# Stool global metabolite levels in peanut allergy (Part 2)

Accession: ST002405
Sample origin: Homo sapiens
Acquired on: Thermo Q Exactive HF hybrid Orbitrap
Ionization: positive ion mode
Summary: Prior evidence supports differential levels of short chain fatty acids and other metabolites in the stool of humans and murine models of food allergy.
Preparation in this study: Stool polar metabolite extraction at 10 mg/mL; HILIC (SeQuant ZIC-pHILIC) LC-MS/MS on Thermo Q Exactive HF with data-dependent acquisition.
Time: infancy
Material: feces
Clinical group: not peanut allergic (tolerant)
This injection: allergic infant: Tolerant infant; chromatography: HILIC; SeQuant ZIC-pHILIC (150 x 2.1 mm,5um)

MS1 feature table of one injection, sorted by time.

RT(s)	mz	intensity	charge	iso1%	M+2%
700	319.1965	7.4e4	-	-	-
700	337.1419	7.2e4	-	-	-
700	280.1029	6.5e4	-	-	-
701	131.0539	2.6e5	-	-	-
701	171.0771	2.4e5	-	-	-
701	164.0675	1.1e5	-	-	-
701	162.0957	8.6e4	-	-	-
701	148.1252	8.4e4	-	-	-
703	248.1116	4.3e5	1	14	-
703	90.0403	2.3e5	-	-	-
703	120.0663	1.3e5	-	-	-
703	215.0706	1.0e5	-	-	-
703	211.1450	8.4e4	-	-	-
704	118.1089	4.0e5	-	-	-
704	149.0580	2.4e5	-	-	-
704	301.1444	2.0e5	-	-	-
704	88.0765	1.3e5	-	-	-
704	289.1853	1.1e5	-	-	-
704	89.0555	9.0e4	-	-	-
704	234.1325	8.4e4	-	-	-
705	248.1141	5.0e5	-	-	-
705	170.0427	4.7e5	-	-	-
705	264.1175	2.8e5	-	-	-
705	91.0526	2.7e5	-	-	-
705	213.0994	2.4e5	-	-	-
705	244.1645	2.1e5	-	-	-
705	289.1208	1.5e5	-	-	-
705	176.0607	1.5e5	-	-	-
705	365.1070	1.2e5	-	-	-
705	276.1180	7.1e4	-	-	-
706	148.0922	4.4e5	-	-	-
706	356.1166	2.4e5	-	-	-
706	264.1204	2.0e5	-	-	-
706	169.1343	1.8e5	-	-	-
706	133.0744	1.7e5	-	-	-
706	177.1009	1.6e5	-	-	-
706	214.0919	1.2e5	-	-	-
706	365.1035	1.0e5	-	-	-
706	147.6337	9.6e4	-	-	-
706	148.4894	8.3e4	-	-	-
708	192.0234	1.6e5	-	-	-
708	90.0248	1.4e5	-	-	-
709	135.1020	4.0e5	-	-	-
709	118.0399	2.9e5	-	-	-
709	97.9921	1.1e5	-	-	-
711	192.0253	1.9e5	-	-	-
711	176.0555	1.9e5	-	-	-
711	163.1333	1.8e5	-	-	-
711	177.0996	1.7e5	-	-	-
711	176.1447	1.4e5	-	-	-
711	414.1218	1.2e5	-	-	-
711	159.0662	7.2e4	-	-	-
712	117.8060	3.3e5	-	-	-
712	356.1204	2.6e5	-	-	-
712	118.3684	2.4e5	-	-	-
712	161.0556	2.1e5	-	-	-
712	107.8791	9.8e4	-	-	-
712	77.7645	6.8e4	-	-	-
712	101.0970	6.4e4	-	-	-
714	177.1071	3.8e5	-	-	-
714	107.8771	1.4e5	-	-	-
714	86.3622	1.2e5	-	-	-
714	104.0902	6.4e4	-	-	-
715	133.0807	4.0e5	-	-	-
715	311.0341	2.0e5	-	-	-
715	123.0406	1.9e5	-	-	-
715	146.1181	1.8e5	-	-	-
715	330.1753	1.4e5	-	-	-
717	82.0659	3.5e5	-	-	-
717	105.0745	2.7e5	-	-	-
717	147.0769	2.4e5	-	-	-
717	211.1432	7.3e4	-	-	-
718	161.0564	5.3e5	-	-	-
718	164.0673	1.6e5	-	-	-
718	436.1825	1.5e5	-	-	-
718	333.1869	6.7e4	-	-	-
720	329.1755	4.4e5	-	-	-
720	118.1117	4.3e5	-	-	-
720	118.1325	4.2e5	-	-	-
720	139.0557	3.7e5	-	-	-
720	118.3912	3.5e5	-	-	-
720	96.0815	1.7e5	-	-	-
720	250.0627	1.7e5	-	-	-
720	203.1139	7.9e4	-	-	-
720	231.0500	7.0e4	-	-	-
721	118.0404	4.9e5	-	-	-
721	101.0424	4.4e5	-	-	-
721	142.0868	3.7e5	-	-	-
721	100.0586	3.1e5	-	-	-
721	117.7835	2.5e5	-	-	-
721	126.0222	2.4e5	-	-	-
721	435.1948	2.3e5	-	-	-
721	203.0556	2.1e5	-	-	-
721	555.1149	1.8e5	-	-	-
721	235.1650	1.3e5	-	-	-
721	577.0997	1.3e5	-	-	-
721	267.0702	1.2e5	-	-	-
721	201.0875	1.1e5	-	-	-
721	96.2157	6.6e4	-	-	-
722	311.0360	2.0e5	-	-	-
